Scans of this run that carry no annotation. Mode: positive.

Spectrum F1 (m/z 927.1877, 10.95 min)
# m/z,Abund (%)
233.1723,100.0
117.0864,93.3
927.1874,90.7
175.1290,86.7
244.1636,76.9
795.5310,51.8
505.3304,46.6
291.2154,43.6
302.2071,43.4
360.2406,39.3
737.5088,38.9
186.1193,38.5
563.3773,35.0
621.4183,34.4
99.0774,31.6
349.2609,29.6
299.7252,29.3
679.4591,28.7
273.1882,28.1
215.1571,27.9
387.2947,25.9
115.0714,25.0
270.7080,24.9
407.2952,24.8
911.6263,24.6
357.7686,23.3
157.1194,23.1
389.2477,20.0

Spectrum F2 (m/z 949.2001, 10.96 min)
# m/z,Abund (%)
175.1300,100.0
949.2000,74.7
117.0872,74.1
233.1701,72.8
291.2145,57.9
349.2583,44.0
159.1304,36.8
302.2050,36.3
295.1985,29.5
215.1389,29.4
411.2876,28.8
157.1199,28.3
795.5327,25.8
179.1127,23.1
192.1550,23.1
389.2688,22.3
505.3509,22.3
101.0912,21.7
204.1482,21.5
331.2273,20.9
186.1167,20.0
679.4665,19.6
270.7026,19.3
99.0763,19.2
215.1670,19.2
776.5776,19.2
161.1165,18.8
447.3081,18.5

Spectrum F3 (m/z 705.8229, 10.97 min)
# m/z,Abund (%)
365.1348,100.0
366.1357,18.6
175.1291,16.1
117.0866,16.0
233.1718,12.5
157.1198,10.4
115.0714,9.5
389.2477,7.6
291.2159,6.4
681.4375,5.2
99.0759,5.2
439.2771,4.9
679.4564,4.9
215.1432,4.7
563.3770,4.5
302.2061,4.3
505.3361,4.1
621.4149,4.0
447.2967,4.0
273.1853,3.9
410.7555,3.7
468.2997,3.5
695.4471,3.5
234.1768,3.4
507.3153,3.3
682.4481,3.3
391.2276,3.2
186.1225,3.2

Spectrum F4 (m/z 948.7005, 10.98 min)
# m/z,Abund (%)
244.1627,100.0
117.0869,88.9
233.1743,88.5
273.1848,77.4
159.1348,75.4
175.1300,75.4
948.6998,75.1
234.1763,57.7
157.1226,55.6
99.0750,46.2
115.0731,46.1
179.1129,45.7
679.4642,38.9
262.2060,38.4
331.2290,37.5
349.2513,36.4
360.7477,35.7
447.2881,32.1
291.2189,31.4
293.2080,31.4
335.2422,30.5
101.0940,30.3
215.1436,29.8
176.1341,28.7
486.3594,28.7
425.3023,28.5
360.2393,28.0
563.3693,27.6

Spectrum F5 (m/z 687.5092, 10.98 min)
# m/z,Abund (%)
175.1290,100.0
233.1720,85.4
117.0860,81.3
157.1192,51.4
685.4748,49.2
679.4571,39.7
99.0756,32.7
491.3178,29.4
389.2519,27.3
505.3354,25.5
405.2434,24.0
234.1772,22.7
115.0711,22.3
593.3849,21.4
191.1238,21.3
521.3279,21.2
161.1145,20.9
291.2139,20.5
621.4115,19.5
463.2888,19.0
349.2580,18.2
506.3423,18.0
637.4151,16.2
133.0826,16.2
579.3783,15.8
380.2443,15.2
580.3684,15.0
407.2963,15.0

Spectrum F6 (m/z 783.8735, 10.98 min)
# m/z,Abund (%)
117.0878,100.0
175.1308,97.4
233.1759,65.0
115.0703,56.7
157.1191,51.2
415.2659,38.1
159.1347,29.8
99.0749,29.7
158.1212,28.7
445.2293,27.7
291.2213,27.0
753.4970,26.8
781.5394,26.7
87.0370,25.9
447.2906,25.3
623.4046,24.7
209.1223,24.5
454.2812,24.5
695.4398,23.9
133.0825,22.9
215.1572,22.9
737.4933,22.9
177.1080,20.8
593.3895,20.4
233.8081,19.6
367.2255,19.6
651.4321,19.0
263.1863,18.7

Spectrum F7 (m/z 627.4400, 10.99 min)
# m/z,Abund (%)
117.0869,100.0
447.2904,98.7
505.3303,97.3
563.3749,85.6
389.2502,85.6
625.4794,83.9
233.1728,72.4
621.4189,69.5
175.1295,67.8
157.1189,48.1
409.2629,37.7
186.1219,36.8
564.3762,32.5
622.4228,32.0
291.2149,31.0
506.3405,30.6
215.1416,29.0
351.2213,26.4
448.2957,26.1
244.1624,25.9
331.2043,25.4
157.0981,24.6
503.3163,21.3
496.3257,20.7
342.2152,20.0
371.2338,19.7
273.1901,19.6
619.4015,19.4

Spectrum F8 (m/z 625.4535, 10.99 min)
# m/z,Abund (%)
233.1727,100.0
447.2881,88.4
621.4172,77.1
389.2477,73.8
505.3335,67.1
175.1294,66.9
117.0861,66.1
186.1209,48.7
563.3719,45.0
157.1185,34.4
622.4254,32.6
380.2440,30.2
564.3813,25.9
244.1628,25.0
506.3334,24.9
115.0711,24.9
448.2927,24.7
215.1399,24.5
623.4546,20.6
367.2679,20.6
438.2861,20.1
371.2373,20.0
467.3024,18.5
619.4016,17.7
99.0777,17.6
137.1049,17.0
349.2618,16.9
390.2494,16.8

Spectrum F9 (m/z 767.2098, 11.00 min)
# m/z,Abund (%)
175.1302,100.0
117.0866,87.5
337.1011,59.8
233.1725,52.0
157.1191,49.7
115.0681,38.6
159.1323,28.0
226.9482,25.4
349.2538,24.6
291.2127,21.0
457.3039,18.2
273.1788,17.6
321.2237,17.6
695.4517,17.5
99.0754,16.9
391.2208,16.8
767.2096,16.5
465.3500,15.6
593.3828,15.6
249.1583,15.3
267.1718,15.1
465.2475,15.0
482.3040,14.9
361.2175,14.4
97.0624,13.8
263.1659,13.7
590.3943,13.6
87.0447,13.5

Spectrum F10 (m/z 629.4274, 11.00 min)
# m/z,Abund (%)
389.2508,100.0
627.4918,92.7
629.4271,92.3
447.2900,79.1
621.4198,72.8
233.1706,56.9
563.3749,46.9
622.4188,41.0
505.3331,40.9
175.1306,39.5
117.0877,38.6
626.4829,37.7
438.2844,32.7
186.1194,30.4
380.2412,27.2
467.3062,26.1
390.2531,21.8
496.3286,21.5
291.2156,19.8
157.1159,19.8
525.3497,19.1
561.3668,19.0
487.3230,18.9
554.3730,18.6
437.2725,18.3
448.2943,18.1
438.7835,18.0
503.3157,17.3

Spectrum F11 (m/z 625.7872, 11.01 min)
# m/z,Abund (%)
447.2911,100.0
175.1289,93.0
563.3746,80.8
233.1733,78.9
389.2503,72.8
505.3324,71.3
117.0863,56.2
621.4172,53.4
186.1207,39.5
448.2952,36.4
291.2136,33.2
438.2866,32.9
313.1932,25.5
115.0692,24.6
273.1865,24.5
331.2097,23.9
409.2621,22.6
438.7861,21.8
503.3125,21.7
157.1112,20.2
564.3775,19.8
99.0766,19.8
390.2585,19.6
622.4295,19.2
496.3264,19.0
380.2423,18.1
371.2350,17.7
445.2775,17.6

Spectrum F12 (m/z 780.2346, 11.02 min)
# m/z,Abund (%)
175.1297,100.0
157.1183,89.2
117.0859,62.5
233.1722,56.5
115.0701,38.3
291.2171,21.4
651.4368,20.4
289.2001,15.6
133.0795,13.6
303.1893,13.6
607.3936,13.5
101.0922,13.4
679.4729,13.0
337.0978,13.0
479.2698,12.3
648.4487,12.0
177.1130,12.0
238.1423,11.8
420.2763,11.8
667.4305,11.8
215.1620,11.7
197.1138,11.6
682.4332,11.3
505.3287,11.0
255.1484,10.4
464.2922,10.3
159.1311,10.2
176.1323,10.2

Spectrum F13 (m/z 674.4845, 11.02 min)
# m/z,Abund (%)
365.1362,100.0
337.1029,66.9
175.1303,60.0
117.0859,55.4
157.1175,46.6
233.1726,44.9
505.3296,35.3
563.3698,32.4
244.1633,31.6
621.4144,30.0
671.5161,26.2
226.9496,22.5
206.1370,21.9
291.2112,21.5
133.0828,21.4
447.2918,18.9
99.0763,18.3
371.2379,18.1
535.3613,17.4
389.2478,17.1
438.2933,16.2
549.3652,15.4
115.0687,15.3
361.2136,14.5
453.2878,14.5
419.2581,14.2
639.3967,14.1
395.2454,13.6

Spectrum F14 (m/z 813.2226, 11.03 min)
# m/z,Abund (%)
175.1279,100.0
117.0873,98.3
233.1716,92.2
157.1205,45.6
177.1098,28.3
291.2122,27.6
115.0710,24.4
813.2339,22.2
737.5032,20.5
99.0741,19.0
491.3061,18.9
101.0920,18.2
811.5607,17.8
539.3035,17.7
215.1609,17.0
811.2431,17.0
505.3346,16.2
433.2858,16.1
311.2876,15.1
389.2541,15.1
810.8943,14.9
607.3934,13.2
459.2839,13.1
265.2516,13.0
516.3531,12.8
665.4366,12.6
302.6986,11.9
447.3042,11.9

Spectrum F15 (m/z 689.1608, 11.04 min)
# m/z,Abund (%)
175.1305,100.0
233.1727,98.8
117.0867,82.6
291.2130,42.0
115.0702,38.7
637.4125,36.0
447.2902,33.9
157.1183,32.3
563.3774,32.3
389.2453,30.5
186.1210,28.5
679.4601,25.6
191.1228,25.4
215.1428,25.2
505.3326,24.7
621.4139,24.1
349.2535,23.5
579.3690,23.2
273.1781,22.7
99.0765,22.1
622.4156,21.9
405.2419,21.0
463.2889,20.8
446.2827,20.3
375.2312,20.0
521.3297,19.2
438.2824,18.5
347.2000,18.4

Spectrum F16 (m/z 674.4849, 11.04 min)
# m/z,Abund (%)
365.1341,100.0
233.1706,80.9
175.1311,42.7
337.1027,35.3
419.2586,35.3
226.9469,34.7
651.4229,34.7
117.0865,34.5
99.0761,28.0
672.5211,25.8
115.0724,23.9
621.4154,23.8
361.2217,23.3
563.3779,23.2
291.2129,21.3
593.3932,20.8
462.8166,20.1
87.0399,19.3
477.2987,18.1
389.2500,17.9
331.2353,16.5
447.2848,16.5
535.3389,16.2
204.1487,16.1
244.1634,15.7
157.1177,15.4
671.5137,15.4
101.0907,15.4

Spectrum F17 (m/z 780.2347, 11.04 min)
# m/z,Abund (%)
233.1725,100.0
175.1310,92.9
117.0852,78.6
157.1186,53.6
291.2151,39.6
115.0710,32.3
407.2968,26.2
99.0760,19.1
623.4026,17.0
449.2887,16.6
133.0785,15.7
177.1091,15.5
173.0949,15.2
447.2943,14.7
393.2043,14.0
419.2608,13.8
737.4796,12.8
273.1907,12.5
477.3040,12.5
489.3166,12.5
176.1365,12.2
215.1413,12.1
349.2547,11.3
215.1597,11.3
610.3784,11.1
235.1755,11.0
246.1456,11.0
226.9546,11.0

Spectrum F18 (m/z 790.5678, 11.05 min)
# m/z,Abund (%)
233.1734,100.0
117.0877,78.4
175.1307,75.9
157.1182,35.5
790.5684,33.1
505.3349,30.1
115.0713,25.4
139.0684,25.3
99.0750,22.7
535.3417,22.3
218.9148,20.9
407.2985,20.9
291.2151,20.1
563.3816,20.0
101.0957,19.8
514.3719,18.9
445.2349,17.2
309.2267,16.5
349.2575,16.4
467.3127,16.0
335.2217,15.6
710.4661,15.1
219.1585,14.6
446.2331,14.2
177.1161,13.2
223.1589,13.0
545.3611,12.6
351.2284,12.5

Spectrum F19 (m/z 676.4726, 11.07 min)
# m/z,Abund (%)
365.1334,100.0
337.1021,46.0
366.1361,11.1
338.1042,5.9
233.1710,2.9
117.0869,2.6
477.2990,2.6
505.3325,2.5
175.1279,2.4
593.3823,2.4
651.4177,2.3
447.2908,2.1
419.2584,2.1

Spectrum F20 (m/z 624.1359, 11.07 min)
# m/z,Abund (%)
447.2921,100.0
175.1302,75.0
621.4174,70.6
233.1712,69.0
505.3340,62.1
389.2491,61.6
563.3759,47.4
186.1189,42.2
291.2140,36.3
117.0865,31.6
331.2050,24.4
293.2448,23.4
215.1421,20.1
157.1174,19.0
438.2866,18.4
506.3405,17.9
496.3236,17.7
115.0731,17.4
622.4251,17.1
564.3808,15.6
587.4972,15.6
273.1837,13.4
448.2925,13.4
313.1976,12.8
409.2649,12.1
351.2201,11.7
619.4022,11.1
445.2791,11.0

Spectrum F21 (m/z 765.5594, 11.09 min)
# m/z,Abund (%)
233.1720,100.0
175.1279,73.2
157.1211,66.6
117.0852,48.2
159.1330,38.9
115.0708,32.9
349.2553,28.9
133.0826,28.2
99.0744,25.9
679.4495,25.1
291.2205,21.4
534.3477,18.2
176.1326,18.1
619.4056,17.3
205.1389,16.6
226.9498,16.0
264.1779,15.7
725.4573,15.3
197.1116,15.1
215.1447,14.6
177.1073,14.3
493.2945,14.0
753.4831,13.9
407.2246,13.5
237.1583,13.2
389.2327,13.0
463.3004,13.0
239.1409,12.5

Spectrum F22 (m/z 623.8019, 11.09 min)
# m/z,Abund (%)
233.1729,100.0
447.2954,92.7
175.1294,80.8
621.4174,77.7
563.3770,65.9
505.3358,63.5
389.2484,58.7
117.0873,48.4
291.2146,39.6
157.1214,34.2
186.1212,33.3
380.2439,28.5
371.2431,27.1
273.1846,26.6
215.1498,24.7
467.3071,23.9
349.2582,21.8
409.2644,20.3
564.3831,19.1
425.3127,18.8
448.2928,18.5
438.2911,18.4
445.2765,18.4
157.0977,18.2
506.3348,18.0
496.3284,17.8
137.1030,14.7
465.3384,14.3

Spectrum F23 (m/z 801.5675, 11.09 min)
# m/z,Abund (%)
233.1725,100.0
175.1295,93.2
799.5323,73.0
117.0870,62.1
799.8707,55.2
157.1179,50.6
99.0771,41.9
349.2551,35.0
563.3869,31.0
737.5123,29.3
447.2854,28.7
621.4148,27.4
483.3507,27.1
679.4551,25.0
801.5688,24.8
115.0707,24.0
505.3349,21.1
176.1352,20.8
798.8881,20.2
389.2492,20.1
554.3783,20.0
796.5504,19.9
738.5206,19.8
331.2441,19.2
186.1187,19.0
795.5330,17.7
215.1583,17.6
273.1926,17.3

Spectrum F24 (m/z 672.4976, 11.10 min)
# m/z,Abund (%)
233.1716,100.0
117.0874,85.9
175.1316,79.7
291.2174,37.1
563.3755,37.0
477.2932,34.4
157.1183,29.2
593.3832,29.0
389.2456,26.4
361.2159,26.1
447.2911,24.9
115.0726,24.8
505.3330,23.0
419.2697,21.5
176.1351,19.1
669.5031,19.0
244.1629,17.6
651.4294,17.0
482.3175,16.5
460.2912,16.2
511.3319,16.1
438.2878,14.9
133.0820,14.7
99.0791,13.7
331.2237,13.5
215.1627,13.0
223.1502,13.0
670.5116,12.8

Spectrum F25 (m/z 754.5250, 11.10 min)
# m/z,Abund (%)
175.1299,100.0
117.0859,66.5
157.1194,61.3
233.1736,41.2
99.0760,33.8
291.2113,27.5
234.1755,27.3
754.5172,26.7
115.0730,25.9
752.5350,25.1
289.1640,23.4
310.1976,22.8
535.3516,22.5
710.4738,20.4
331.2318,20.0
215.1575,19.7
651.4250,18.5
449.2770,17.6
297.1920,16.4
635.9263,16.4
680.4783,16.4
177.1120,15.5
209.1391,15.5
637.4167,15.5
89.0590,15.2
751.4816,15.2
685.4710,15.0
195.1446,14.8

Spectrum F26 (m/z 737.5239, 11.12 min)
# m/z,Abund (%)
233.1714,100.0
175.1295,93.7
117.0871,74.6
115.0705,43.7
291.2145,38.9
389.2516,32.9
99.0755,30.4
679.4650,26.6
226.9491,23.4
176.1348,20.1
621.4213,19.1
157.1181,18.4
159.1341,17.5
361.2200,17.4
118.0903,16.7
101.0929,16.2
447.2932,15.5
302.2144,15.2
505.3403,14.4
349.2518,14.3
692.4559,14.2
709.4915,13.7
273.1848,13.0
367.2619,12.9
521.3281,12.7
215.1538,12.5
476.3211,12.3
732.5778,12.0

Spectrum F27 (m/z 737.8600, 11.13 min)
# m/z,Abund (%)
175.1307,100.0
233.1721,82.6
117.0867,79.8
157.1193,48.2
291.2144,42.2
115.0695,28.2
226.9474,27.1
244.1599,25.7
99.0750,21.8
521.3295,20.9
215.1598,20.8
407.2957,20.7
349.2557,19.9
447.2924,18.9
679.4597,18.2
173.1156,16.8
621.4294,16.7
505.3276,16.4
176.1353,15.8
380.2369,15.4
563.3718,15.3
541.3942,15.1
313.2064,15.0
273.1874,14.7
311.2099,13.6
234.1784,13.3
419.2591,13.3
662.4597,13.3

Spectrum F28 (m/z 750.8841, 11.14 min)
# m/z,Abund (%)
175.1301,100.0
233.1723,69.5
117.0866,60.4
157.1162,41.5
115.0707,30.0
291.2160,21.4
99.0762,21.3
215.1607,15.3
621.4177,14.3
197.1155,13.0
137.1036,13.0
191.1231,12.4
347.1997,12.3
593.3946,11.9
186.1223,10.5
273.1913,10.5
681.4687,10.5
739.4966,10.1
679.4627,10.0
695.4638,9.9
209.1366,9.7
263.1840,9.7
511.3332,9.6
551.3272,9.4
674.4869,9.4
648.4596,9.2
723.4838,9.2
158.0898,8.9

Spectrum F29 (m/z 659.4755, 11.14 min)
# m/z,Abund (%)
233.1713,100.0
175.1276,92.8
117.0879,86.5
115.0700,61.6
291.2152,54.8
157.1187,52.5
133.0827,42.6
159.1342,40.7
433.2816,34.0
186.1228,33.1
607.4022,22.4
623.3950,22.1
218.9176,21.8
621.4183,20.8
561.3522,20.5
563.3739,20.4
526.3375,20.0
402.7584,19.7
208.1357,19.4
447.2868,19.3
234.1702,18.4
389.2488,17.9
177.1108,16.6
161.1155,15.8
331.2076,15.6
489.3201,15.4
365.1278,15.2
595.3663,15.1

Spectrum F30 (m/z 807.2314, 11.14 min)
# m/z,Abund (%)
175.1300,100.0
233.1718,54.1
157.1209,48.2
291.2143,36.1
117.0875,31.7
115.0694,28.6
505.3340,26.5
101.0933,24.9
679.4700,23.3
166.1241,22.5
159.1355,19.1
133.0856,19.0
186.1205,18.7
137.1025,18.4
281.1852,16.6
803.8838,16.4
805.5908,16.0
313.2019,15.9
389.2518,15.7
235.1578,14.9
177.1118,13.9
803.5433,13.7
231.1548,13.1
579.3737,13.1
648.4341,13.0
521.3350,12.8
563.3914,12.8
447.2920,12.7

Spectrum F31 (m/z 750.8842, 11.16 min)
# m/z,Abund (%)
175.1299,100.0
117.0863,80.6
233.1705,68.6
157.1188,61.8
115.0702,39.4
291.2129,35.1
234.1786,17.5
349.2618,15.3
133.0804,14.8
566.3525,14.8
159.1310,14.6
215.1608,14.4
463.2868,13.9
554.3589,13.8
695.4450,13.4
284.1731,13.4
439.2831,13.0
99.0741,13.0
338.1111,12.7
235.1555,12.4
681.4342,12.4
565.3550,11.5
101.0932,11.2
638.4194,10.6
711.4388,10.5
186.1207,10.4
680.4713,10.3
679.4714,10.0

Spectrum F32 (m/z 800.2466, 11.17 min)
# m/z,Abund (%)
175.1297,100.0
233.1726,65.5
117.0866,59.7
215.1408,38.3
157.1201,36.5
737.5084,34.2
795.5480,32.3
291.2150,28.1
226.9477,26.2
389.2511,25.6
621.4186,24.3
505.3366,22.6
447.3062,22.2
115.0716,21.7
796.5494,20.9
563.3780,20.4
438.2808,20.1
234.1742,19.7
525.3468,18.8
409.2625,18.7
186.1193,18.5
679.4596,18.2
87.0392,16.9
292.2179,16.8
465.3374,16.2
159.1326,16.0
371.2343,16.0
349.2638,15.8

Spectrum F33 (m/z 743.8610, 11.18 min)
# m/z,Abund (%)
117.0877,100.0
175.1309,63.4
233.1721,62.0
741.4988,51.2
740.8276,49.6
737.5057,48.2
447.2988,47.7
157.1198,44.9
215.1442,41.7
679.4606,36.4
741.1638,35.7
186.1237,33.3
563.3727,32.9
496.3261,32.3
621.4159,31.1
273.1877,30.9
115.0716,26.5
622.4233,25.7
291.2162,25.7
741.8513,25.5
505.3358,24.4
680.4711,21.4
159.1322,21.2
389.2491,20.4
234.1757,20.0
409.2701,19.4
351.2192,18.0
197.1124,16.9

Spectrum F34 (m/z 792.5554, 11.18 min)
# m/z,Abund (%)
175.1299,100.0
117.0877,84.3
233.1724,77.1
99.0766,31.9
157.1205,30.0
215.1609,29.5
133.0806,24.5
361.2254,22.3
505.3401,22.0
101.0897,20.7
115.0724,20.4
173.1117,20.2
737.5032,17.5
424.2805,16.4
678.4517,16.4
490.3241,16.2
176.1333,14.7
471.3314,14.7
709.4749,14.4
785.4826,14.3
205.1444,14.1
548.3628,13.8
738.5070,13.3
349.2583,13.3
594.4022,13.2
313.1973,13.1
621.4047,13.0
723.5089,12.8

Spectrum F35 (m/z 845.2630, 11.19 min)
# m/z,Abund (%)
117.0873,100.0
175.1314,58.9
233.1719,42.5
157.1199,42.2
99.0766,34.4
115.0742,27.9
842.2550,25.2
291.2154,20.6
133.0859,19.8
159.1308,19.1
843.2617,15.8
215.1599,15.1
842.5992,14.8
767.5161,13.3
841.5550,13.3
101.0912,12.5
226.9454,12.2
219.7866,10.3
473.8498,10.2
491.3079,10.0
737.4944,10.0
839.5773,9.9
249.1640,9.8
842.7268,9.8
843.6792,9.8
321.2646,9.8
476.2921,9.7
239.1455,9.6

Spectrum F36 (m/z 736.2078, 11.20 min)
# m/z,Abund (%)
117.0873,100.0
175.1311,96.3
233.1726,86.0
157.1205,38.3
115.0724,32.9
291.2178,23.9
563.3753,23.9
137.1020,23.0
191.1253,21.7
419.2583,19.1
593.3876,18.7
679.4656,18.0
579.3678,17.7
99.0749,17.4
103.0700,16.7
447.2920,16.3
158.1234,16.0
725.4637,15.7
215.1477,15.7
389.2544,15.7
407.2958,15.5
206.1362,15.3
133.0846,15.1
166.1232,14.5
337.0995,14.5
197.1126,14.4
195.1427,14.2
535.3382,13.9

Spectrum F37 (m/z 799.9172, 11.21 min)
# m/z,Abund (%)
175.1285,100.0
117.0872,96.4
157.1205,71.0
233.1750,70.6
291.2133,46.3
737.5016,46.0
679.4725,40.4
389.2632,35.4
505.3373,33.5
215.1580,33.4
563.3724,32.8
621.4236,30.8
349.2539,30.2
795.5430,29.8
549.3549,29.5
674.5103,29.2
380.7466,28.2
273.1853,26.4
159.1299,25.0
186.1206,23.9
622.4028,23.3
523.3816,22.9
564.3752,22.8
438.2831,22.5
467.8112,22.2
244.1637,22.0
447.2941,22.0
467.3129,22.0

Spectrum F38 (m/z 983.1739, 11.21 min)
# m/z,Abund (%)
983.1769,100.0
980.1891,81.2
980.7000,66.1
981.1891,36.7
513.3961,28.4
979.6913,21.9
557.4182,20.3
117.0878,19.7
226.9500,15.0
514.3939,13.8
389.2546,11.8
157.1186,11.5
99.0760,11.5
293.1328,11.3
233.1718,10.7
101.0898,10.5
208.1334,9.2
115.0690,8.9
159.1367,8.8
609.3378,8.5
175.1301,8.4
979.2349,8.4
291.2193,8.2
273.1891,8.0
665.4483,8.0
232.1252,7.7
970.7573,7.3
781.5308,7.2

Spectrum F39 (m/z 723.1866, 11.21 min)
# m/z,Abund (%)
157.1183,100.0
233.1742,93.9
117.0872,84.4
175.1288,83.6
419.2548,31.7
651.4395,30.8
133.0844,29.2
637.4062,28.8
389.2466,25.2
337.1025,24.5
477.2975,21.1
99.0768,20.7
263.1806,20.1
186.1167,19.8
115.0690,19.4
680.4781,18.1
447.2969,17.7
291.2101,17.4
395.2508,16.8
273.1851,16.4
215.1617,16.1
504.3129,16.1
347.2086,15.2
405.2357,15.1
188.1021,14.6
391.2281,14.6
507.3061,14.5
489.3293,14.4

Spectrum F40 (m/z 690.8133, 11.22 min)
# m/z,Abund (%)
175.1291,100.0
157.1179,94.1
233.1703,85.3
117.0875,83.4
621.4133,51.0
505.3320,46.2
637.4092,40.7
447.2894,39.6
679.4601,39.6
563.3702,39.3
115.0716,32.6
405.2457,31.9
291.2147,29.6
206.1366,29.5
521.3288,27.8
579.3701,27.4
244.1645,27.0
347.2100,25.8
445.2791,24.7
197.1109,24.1
108.0838,23.5
690.8173,22.2
562.3587,21.9
389.2504,21.7
349.2532,21.4
406.2570,21.0
463.2904,20.7
307.2141,20.3

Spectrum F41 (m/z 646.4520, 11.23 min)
# m/z,Abund (%)
337.1012,100.0
233.1727,34.2
447.2888,22.9
389.2476,21.6
175.1288,20.1
117.0861,19.3
505.3304,18.8
157.1200,17.1
563.3715,16.0
621.4229,14.7
644.4924,13.1
273.1855,12.1
578.5081,11.7
115.0701,11.1
158.1203,9.9
215.1445,9.7
644.6735,9.3
579.3663,8.1
448.2981,7.8
331.2218,7.2
177.1149,7.0
176.1318,6.9
643.4865,6.8
495.8157,6.6
322.2045,6.5
644.9493,6.4
541.3930,6.2
332.2133,6.0

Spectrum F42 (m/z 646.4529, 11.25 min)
# m/z,Abund (%)
337.1021,100.0
175.1291,29.5
233.1703,26.6
563.3792,25.6
389.2507,22.9
447.2948,20.9
621.4179,20.8
117.0892,19.2
115.0691,11.5
564.3823,11.5
643.7606,10.2
409.2657,9.8
215.1434,9.7
313.1921,9.0
273.1848,8.5
445.2775,8.5
186.1217,8.4
505.3344,8.4
390.2510,8.4
407.2937,8.2
643.4850,7.9
506.3363,7.3
487.3186,7.2
496.8321,7.2
448.3085,7.1
576.4952,7.1
291.2164,6.9
302.7040,6.6

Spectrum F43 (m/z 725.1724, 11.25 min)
# m/z,Abund (%)
117.0873,100.0
175.1290,95.8
157.1186,41.3
233.1728,28.3
99.0760,23.6
215.1396,21.5
291.2130,21.4
424.2672,20.0
337.1011,18.1
505.3385,16.7
621.4164,16.7
651.4275,16.0
361.2180,15.1
101.0549,14.5
215.1606,14.2
709.4711,14.1
410.2548,13.8
419.2597,13.8
413.2802,13.7
453.2890,13.5
679.4550,13.3
725.1635,13.1
166.1267,12.9
722.8257,12.5
179.1097,12.2
518.8467,11.5
226.9475,11.0
535.3599,11.0

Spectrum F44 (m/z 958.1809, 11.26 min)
# m/z,Abund (%)
958.1796,100.0
117.0869,92.0
233.1678,85.3
349.2526,69.5
513.3928,63.3
215.1414,61.9
242.1860,55.0
505.3417,53.0
159.1322,50.2
244.1620,47.9
955.7083,47.9
753.4200,42.9
679.4639,42.7
157.1164,39.9
291.2078,39.9
235.1583,39.2
956.2040,39.2
677.4800,35.8
854.6027,32.3
795.5316,32.1
186.1169,31.4
848.6352,31.2
526.2822,30.5
389.2434,30.3
115.0700,30.1
523.4036,28.9
251.2086,28.7
796.5443,28.7

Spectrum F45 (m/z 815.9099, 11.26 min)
# m/z,Abund (%)
117.0870,100.0
175.1301,78.6
157.1184,38.2
233.1684,30.3
115.0711,29.5
291.2174,22.0
99.0769,20.6
234.1702,14.1
215.1633,13.0
618.9286,12.9
396.2453,12.6
159.1359,12.5
391.2615,12.4
216.1307,12.0
173.1156,11.7
471.3357,11.1
118.0880,11.0
579.3666,10.9
663.4232,10.7
133.0824,10.5
795.5320,10.1
813.2288,9.3
226.9497,8.7
430.3015,8.7
424.3344,8.6
457.8024,8.6
720.5100,8.6
783.5138,8.6

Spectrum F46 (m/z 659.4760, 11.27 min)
# m/z,Abund (%)
175.1294,100.0
233.1726,76.4
563.3721,57.0
117.0877,52.1
291.2142,51.8
433.2745,47.2
549.3599,46.3
447.2926,43.3
157.1187,40.4
431.2800,35.0
621.4207,34.2
505.3341,32.3
607.4014,30.5
389.2464,29.7
491.3153,27.7
375.2302,25.3
313.1979,22.4
186.1207,21.4
255.1547,20.7
407.3045,19.2
179.1114,18.9
177.1087,18.8
467.3025,18.2
115.0701,18.1
622.4161,17.2
237.1582,17.1
219.1589,17.0
506.3338,16.4

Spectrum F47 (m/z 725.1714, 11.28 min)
# m/z,Abund (%)
175.1295,100.0
157.1191,87.4
233.1702,53.9
117.0870,53.5
563.3762,32.1
291.2149,31.4
99.0752,29.7
607.3967,27.6
186.1185,26.5
215.1631,22.7
419.2591,18.8
115.0718,18.7
453.2887,18.2
723.4778,17.5
410.2616,16.1
709.4891,15.6
205.1422,15.3
477.3043,15.0
497.3222,14.9
679.4559,14.9
337.0993,13.9
505.3175,13.8
197.1120,13.5
588.4462,13.4
621.4160,13.4
395.2509,13.2
223.1363,13.1
288.1800,12.4

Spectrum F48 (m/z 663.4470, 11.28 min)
# m/z,Abund (%)
663.4496,100.0
233.1744,39.6
186.1214,34.0
117.0871,31.7
389.2487,30.4
175.1294,30.2
157.1214,29.1
409.2640,28.3
447.2947,26.5
438.2856,24.9
563.3749,24.7
375.2336,24.3
460.3026,21.3
505.3280,21.0
621.4193,21.0
402.2581,19.4
433.2743,19.4
380.2430,18.3
492.3218,17.4
266.1728,17.1
622.4200,17.1
99.0787,17.0
373.2352,16.7
491.3147,16.6
564.3736,16.5
607.4009,16.4
115.0690,16.2
402.7554,14.9

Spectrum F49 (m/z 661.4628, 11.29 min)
# m/z,Abund (%)
117.0860,100.0
175.1296,75.0
233.1723,72.2
447.2895,66.4
433.2753,66.1
389.2489,63.4
179.1136,52.1
491.3229,48.0
621.4131,45.0
157.1188,43.8
563.3752,43.2
186.1198,38.8
291.2129,37.4
115.0715,37.0
431.2777,35.8
549.3635,35.7
409.2628,34.4
489.3159,32.8
375.2313,29.0
607.4003,28.5
505.3296,25.5
208.1330,24.4
489.8247,23.9
431.7769,21.8
176.1341,21.8
466.3044,21.4
460.8001,21.0
467.3028,19.9

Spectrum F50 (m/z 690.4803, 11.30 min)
# m/z,Abund (%)
233.1740,100.0
117.0868,75.9
175.1289,73.3
371.2925,40.6
389.2552,36.9
291.2200,27.3
157.1163,27.3
244.1630,26.1
89.0554,25.9
463.2849,25.3
563.3758,25.0
687.1230,21.0
347.2039,20.3
325.2222,19.9
251.1868,19.5
505.3272,18.4
197.1073,18.2
337.1074,17.9
351.2258,17.8
637.4199,17.0
688.7029,16.6
446.2780,16.2
593.3770,15.8
151.1062,15.7
480.3083,14.8
226.9501,14.7
564.3834,14.3
496.3224,14.2

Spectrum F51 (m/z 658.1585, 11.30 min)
# m/z,Abund (%)
233.1697,100.0
175.1302,92.2
117.0861,75.5
563.3719,52.1
505.3325,47.5
115.0712,45.7
157.1220,44.4
291.2141,37.7
433.2828,37.2
607.4025,35.2
621.4164,32.7
389.2472,31.9
447.2878,31.8
179.1121,27.5
375.2379,26.1
409.2589,24.9
349.2545,24.6
549.3574,23.9
491.3176,22.8
237.1633,21.9
402.2510,21.9
273.1823,21.5
496.8235,18.8
373.2318,18.7
137.1026,17.6
292.2183,16.8
547.3538,16.5
331.2228,15.9

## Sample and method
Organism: Mus musculus
MS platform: maXis
Sample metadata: material: feces; strain: C57BL/6NHsd
Project: Letrozole Treated Mice Fecal Metabolome
